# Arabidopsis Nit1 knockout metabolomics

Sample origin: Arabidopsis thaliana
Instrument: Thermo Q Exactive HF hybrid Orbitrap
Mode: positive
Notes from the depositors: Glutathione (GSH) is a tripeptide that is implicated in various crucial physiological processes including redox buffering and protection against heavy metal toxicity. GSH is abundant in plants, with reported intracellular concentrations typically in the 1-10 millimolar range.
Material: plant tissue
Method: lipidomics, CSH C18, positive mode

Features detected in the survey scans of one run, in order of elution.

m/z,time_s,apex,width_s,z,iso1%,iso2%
218.1988,500,1.2e6,5,-,-,-
491.4617,500,1.2e6,4,1,35,-
457.3836,500,1.1e6,3,1,38,-
287.2737,500,1.0e6,4,-,-,-
693.8098,500,1.0e6,5,-,-,-
133.1013,500,1.0e6,4,-,-,-
740.6827,500,1.0e6,5,-,-,-
159.1170,500,9.1e5,4,-,-,-
247.2424,500,7.3e5,4,-,-,-
529.4774,500,7.2e5,2,-,-,-
718.0259,500,7.1e5,2,-,-,-
170.6565,500,5.9e5,4,-,-,-
409.3835,500,5.8e6,4,1,31,-
395.3677,500,2.9e6,6,1,32,-
863.6740,500,2.1e6,4,1,58,-
313.2893,500,2.0e6,4,-,-,-
353.3206,500,1.8e6,4,-,-,-
421.3833,500,1.5e6,4,1,31,-
475.4307,500,1.3e6,5,-,-,-
170.4054,500,1.2e6,3,-,-,-
299.2737,500,1.1e6,4,-,-,-
450.4181,500,1.0e6,2,-,-,-
367.3365,500,9.0e5,7,-,-,-
261.2582,500,7.8e5,4,-,-,-
170.4098,500,7.7e5,4,-,-,-
137.1327,500,1.2e6,6,-,-,-
215.0883,500,9.9e5,2,-,-,-
285.2580,501,2.2e6,5,-,-,-
342.3242,501,1.8e6,5,-,-,-
557.5089,501,7.1e5,5,-,-,-
571.5242,501,6.0e5,3,-,-,-
464.4340,501,1.1e6,4,-,-,-
543.4935,501,1.0e6,4,-,-,-
150.1361,501,6.3e5,3,-,-,-
737.6006,502,3.2e6,4,1,63,-
652.5672,502,1.7e6,3,1,55,-
681.5631,502,1.1e6,3,1,70,-
180.4033,502,8.1e5,4,-,-,-
188.0550,502,7.8e5,30,-,-,-
779.5850,502,9.7e5,3,1,43,-
233.1123,503,5.6e5,6,-,-,-
214.0728,503,5.9e5,4,-,-,-
1007.2901,504,2.1e6,3,-,-,-
698.5892,504,1.8e6,4,1,58,12
812.6561,504,1.6e6,4,1,62,28
1033.8127,504,6.6e5,2,-,-,-
1032.8103,504,6.2e5,3,-,-,-
803.7109,504,6.1e5,3,-,-,-
245.0655,504,2.4e6,3,-,-,-
1008.2924,504,2.3e6,3,1,68,52
245.3155,504,2.3e6,3,-,-,-
245.5651,504,2.2e6,3,2,28,-
1032.2911,504,2.0e6,3,1,84,57
1031.2911,504,2.0e6,3,-,-,-
245.0736,504,1.5e6,3,-,-,-
245.5732,504,1.3e6,3,2,28,-
245.8150,504,1.3e6,3,2,17,-
1037.7640,504,1.1e6,4,-,-,-
1051.3594,504,1.0e6,3,1,91,56
1050.3584,504,8.3e5,3,-,-,-
245.8230,504,7.8e5,3,-,-,-
304.2117,504,7.8e5,3,-,-,-
656.5981,504,7.2e5,2,-,-,-
981.3253,505,2.8e6,3,-,-,-
245.3236,505,1.5e6,3,-,-,-
981.3723,505,1.4e6,3,-,-,-
965.2560,505,9.4e5,3,-,-,-
966.2564,505,9.4e5,3,1,83,49
1024.8036,505,2.2e6,4,1,59,-
1029.7595,505,1.2e6,4,1,61,-
191.0706,505,9.4e5,3,-,-,-
679.6187,505,7.3e5,3,1,66,-
719.6112,506,1.2e6,4,1,48,-
697.6301,507,1.4e6,5,1,56,9
214.0997,508,9.9e5,6,-,-,-
658.6145,509,1.4e6,4,1,51,-
941.6530,509,5.8e6,4,1,67,24
696.6880,509,4.8e6,3,1,44,11
216.1546,509,1.8e6,3,2,17,-
746.6825,509,1.5e6,3,1,66,18
660.6304,509,1.5e6,4,-,-,-
409.3834,509,1.4e6,4,1,20,-
638.5886,509,1.3e6,3,1,49,-
951.7382,509,1.3e6,3,1,89,20
708.6882,509,1.1e6,3,1,43,-
216.1612,509,1.1e6,3,2,20,-
216.4053,509,1.1e6,3,-,-,-
902.5884,509,9.6e5,3,1,64,33
383.3315,509,7.8e5,3,1,13,-
700.6619,509,6.9e5,3,1,52,-
295.2274,509,6.4e5,5,-,-,-
216.4120,509,6.3e5,3,-,-,-
144.1749,509,6.2e5,28,-,-,-
908.6713,509,5.8e5,2,1,66,-
413.3784,509,5.5e5,2,-,-,-
214.1057,510,5.6e5,21,-,-,-
882.7360,510,5.5e5,4,1,72,19
795.6301,511,4.3e6,4,1,66,21
817.6122,511,4.1e6,4,1,63,19
840.6879,511,1.0e6,5,-,-,-
911.6541,511,8.0e5,3,1,57,26
197.0811,511,6.2e5,5,-,-,-
800.7293,512,1.6e6,4,1,54,19
918.7579,512,1.1e6,4,-,-,-
841.6917,512,6.8e5,4,1,32,-
960.8033,512,5.8e5,4,1,76,26
676.6045,512,5.7e5,5,-,-,-
214.1015,513,1.2e6,14,-,-,-
279.1529,513,1.0e6,3,1,11,-
240.2689,513,1.1e6,4,1,18,-
718.6873,514,3.2e6,4,1,56,14
836.7292,514,7.7e5,4,1,63,23
597.4887,515,1.5e6,3,1,48,-
766.6512,515,3.8e6,5,1,62,-
599.5043,515,1.4e6,3,1,48,10
522.5618,515,1.3e6,3,1,37,-
209.0811,515,9.2e5,3,-,-,-
747.6087,515,7.4e5,11,-,-,-
748.6129,515,5.8e5,7,-,-,-
710.6460,516,1.8e6,4,1,71,-
214.1017,516,1.3e6,9,-,-,-
214.0743,517,7.7e5,20,-,-,-
626.5882,518,1.8e6,4,1,49,8
397.3836,518,1.7e6,8,1,32,-
941.6529,518,1.0e6,5,1,53,25
715.6016,518,1.0e6,4,1,57,-
938.7825,518,8.3e5,5,1,75,-
436.3426,518,5.6e5,14,-,-,-
413.2668,519,1.7e6,17,1,31,-
445.3682,519,7.7e5,11,1,34,-
846.7198,519,6.1e5,5,1,55,-
851.6744,519,5.9e5,4,1,68,-
1015.8099,519,5.8e5,4,-,-,-
324.2174,519,2.0e6,22,-,-,-
712.6618,520,1.4e6,4,1,51,-
675.5896,520,1.1e6,4,1,42,-
602.5514,520,7.3e5,4,1,43,8
792.6123,520,1.1e6,3,1,66,20
670.6360,520,9.0e5,3,1,43,-
681.6349,520,7.2e5,4,-,-,-
1040.2834,520,6.9e5,3,1,97,101
383.3680,520,6.6e5,5,1,29,-
214.0804,521,1.5e6,21,-,-,-
878.7247,521,6.8e5,4,1,76,23
1016.8463,522,2.8e6,5,1,67,27
439.3941,522,2.6e6,4,1,30,7
739.6017,522,2.2e6,5,1,52,14
421.3835,522,2.0e6,4,1,33,-
734.6458,522,1.6e6,4,1,56,16
277.2167,522,7.3e5,4,-,-,-
214.1017,523,1.2e6,12,-,-,-
750.6314,523,3.9e6,3,-,-,-
718.6850,523,3.8e6,4,1,43,15
191.1069,523,3.1e6,3,1,14,-
920.3131,523,2.4e6,3,1,75,70
789.5951,523,2.4e6,4,1,64,19
772.6138,523,2.1e6,5,-,-,-
151.0756,523,1.8e6,3,-,-,-
395.3678,523,1.7e6,5,1,28,-
295.2273,523,1.6e6,5,1,18,-
192.1632,523,1.5e6,3,2,15,-
749.6242,523,1.5e6,3,-,-,-
633.5980,523,1.3e6,3,1,43,-
205.1227,523,1.3e6,3,-,-,-
533.4365,523,1.2e6,3,1,34,-
397.3110,523,1.1e6,3,1,29,-
395.2951,523,1.1e6,3,1,26,-
160.0759,523,1.1e6,3,-,-,-
601.4989,523,1.1e6,3,1,54,-
192.1688,523,9.6e5,3,-,-,-
479.3932,523,8.8e5,11,1,9,-
192.4140,523,8.7e5,3,-,-,-
669.5610,523,8.2e5,3,1,56,-
477.4465,523,8.1e5,3,1,38,-
559.4519,523,7.8e5,2,-,-,-
795.6776,523,7.6e5,2,-,-,-
219.1384,523,7.3e5,3,-,-,-
463.3580,523,7.3e5,2,-,-,-
273.2582,523,7.1e5,3,-,-,-
465.3739,523,7.1e5,3,-,-,-
423.3263,523,6.9e5,3,-,-,-
1010.8546,523,6.8e5,5,1,94,43
491.3894,523,6.8e5,2,-,-,-
205.1955,523,6.7e5,3,-,-,-
287.2011,523,6.7e5,2,-,-,-
423.3996,523,6.6e5,4,-,-,-
784.5495,523,6.5e5,5,1,70,-
341.3208,523,6.3e5,3,-,-,-
329.3207,523,6.1e5,3,-,-,-
783.7033,523,6.0e5,2,1,39,-
355.2639,523,5.9e5,3,-,-,-
397.3471,523,5.8e5,3,-,-,-
259.2423,523,5.8e5,6,-,-,-
355.3363,523,5.7e5,2,-,-,-
327.3050,523,5.7e5,3,-,-,-
492.4058,523,5.5e5,8,1,44,-
831.5805,523,5.5e5,4,1,37,30
191.0706,524,9.6e5,15,-,-,-
350.2547,524,8.5e5,29,-,-,-
691.6033,524,7.5e5,5,-,-,-
